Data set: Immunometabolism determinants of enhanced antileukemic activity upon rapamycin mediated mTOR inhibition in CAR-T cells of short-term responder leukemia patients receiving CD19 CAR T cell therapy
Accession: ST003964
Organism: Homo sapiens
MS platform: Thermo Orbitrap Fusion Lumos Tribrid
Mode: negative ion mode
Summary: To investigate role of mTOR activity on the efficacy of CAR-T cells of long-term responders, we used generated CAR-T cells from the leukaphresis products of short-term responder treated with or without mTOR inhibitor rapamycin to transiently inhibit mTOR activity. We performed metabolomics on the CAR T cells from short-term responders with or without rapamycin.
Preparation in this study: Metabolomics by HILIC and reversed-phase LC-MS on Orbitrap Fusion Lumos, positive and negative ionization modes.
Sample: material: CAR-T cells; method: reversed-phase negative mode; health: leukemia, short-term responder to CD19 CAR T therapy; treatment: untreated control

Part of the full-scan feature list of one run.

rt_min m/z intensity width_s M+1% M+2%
7.35 237.096 9.2e4 32 - -
7.40 165.075 2.4e5 34 - -
7.42 327.128 4.0e5 34 - -
7.46 395.115 1.0e5 34 - -
7.68 158.979 2.1e5 26 - -
7.96 146.939 4.7e5 30 - -
8.01 146.939 4.8e5 66 - -
8.01 197.940 2.4e5 224 - -
8.10 170.942 3.1e5 226 - -
8.10 196.941 2.6e5 225 - -
8.10 158.979 2.0e5 11 - -
8.10 114.952 1.5e5 89 - -
8.10 142.947 1.1e5 68 - -
8.10 164.927 7.3e4 225 - -
8.10 200.933 1.9e5 224 - -
8.10 172.937 1.9e5 226 - -
8.10 248.919 1.9e5 222 - -
8.27 114.952 1.5e5 53 - -
8.27 188.908 1.3e5 222 - -
8.37 142.947 9.9e4 48 - -
8.38 154.947 8.8e4 225 - -
8.41 199.936 1.6e5 224 - -
8.41 247.963 8.4e4 65 - -
8.49 171.028 7.2e4 68 - -
8.50 751.233 8.5e4 5 64 -
8.55 994.313 1.8e5 5 78 -
8.61 334.911 1.0e5 220 - -
8.65 230.956 1.4e5 86 - -
8.68 326.903 7.9e4 221 - -
8.78 180.973 6.3e5 98 - -
8.78 158.979 2.2e5 34 - -
8.78 232.029 1.8e5 6 9 -
8.78 178.978 1.6e5 227 - -
8.78 154.974 9.1e4 87 - -
8.83 256.955 8.7e4 224 - -
8.87 218.103 2.6e5 4 9 -
8.87 158.979 2.2e5 5 - -
8.88 219.846 9.1e4 222 - -
8.93 158.979 2.3e5 9 - -
8.95 134.865 1.3e5 334 - -
8.95 242.943 1.2e5 222 - -
8.96 170.871 1.1e5 222 - -
8.96 152.979 9.5e4 91 - -
8.96 146.961 7.6e4 227 - -
8.97 206.973 2.2e5 227 - -
9.02 151.071 5.1e5 421 - -
9.02 248.960 1.0e5 223 - -
9.02 394.891 7.2e4 218 - -
9.04 152.117 7.5e4 6 - -
9.06 160.842 3.2e5 160 - -
9.06 162.839 3.1e5 158 - -
9.06 164.836 1.0e5 97 - -
9.06 173.046 7.6e4 26 - -
9.07 318.983 1.1e5 4 - -
9.07 309.028 1.0e5 3 - -
9.07 303.011 8.2e4 4 - -
9.08 345.976 1.8e5 9 - -
9.08 285.964 1.5e5 9 - -
9.08 231.011 1.2e5 10 - -
9.09 235.023 3.3e5 8 - -
9.09 267.998 1.4e5 8 - -
9.09 267.040 1.0e5 8 - -
9.09 293.998 8.0e4 8 - -
9.10 233.004 1.1e5 8 - -
9.10 394.034 9.5e4 5 - -
9.10 279.930 9.1e4 6 - -
9.10 258.007 8.2e4 8 - -
9.10 364.072 7.5e4 4 - -
9.11 354.065 2.4e5 5 32 -
9.11 211.026 1.7e5 6 - -
9.11 371.159 1.6e5 4 - -
9.11 132.868 1.5e5 131 - -
9.11 529.117 1.5e5 5 - -
9.11 361.064 1.3e5 4 - -
9.11 291.999 1.2e5 7 - -
9.11 570.066 1.2e5 4 45 -
9.11 215.041 1.1e5 5 - -
9.11 358.066 1.1e5 4 - -
9.11 149.065 1.1e5 5 - -
9.11 748.144 1.0e5 6 - -
9.11 352.066 1.0e5 5 - -
9.11 562.058 9.4e4 5 37 47
9.11 493.174 8.0e4 4 - -
9.11 166.051 7.8e4 29 - -
9.11 385.066 7.8e4 6 - -
9.11 129.019 7.6e4 8 - -
9.12 552.102 6.6e5 5 34 5
9.12 379.050 6.5e5 5 - -
9.12 209.029 4.9e5 7 - -
9.12 363.078 4.9e5 5 26 -
9.12 359.069 3.7e5 5 - -
9.12 355.057 3.6e5 5 - -
9.12 172.049 3.3e5 7 - -
9.12 324.128 3.1e5 5 - -
9.12 392.037 3.0e5 5 - -
9.12 327.107 2.7e5 5 - -
9.12 346.109 2.6e5 5 - -
9.12 233.993 2.5e5 5 - -
9.12 133.060 2.4e5 5 - -
9.12 269.970 2.3e5 6 - -
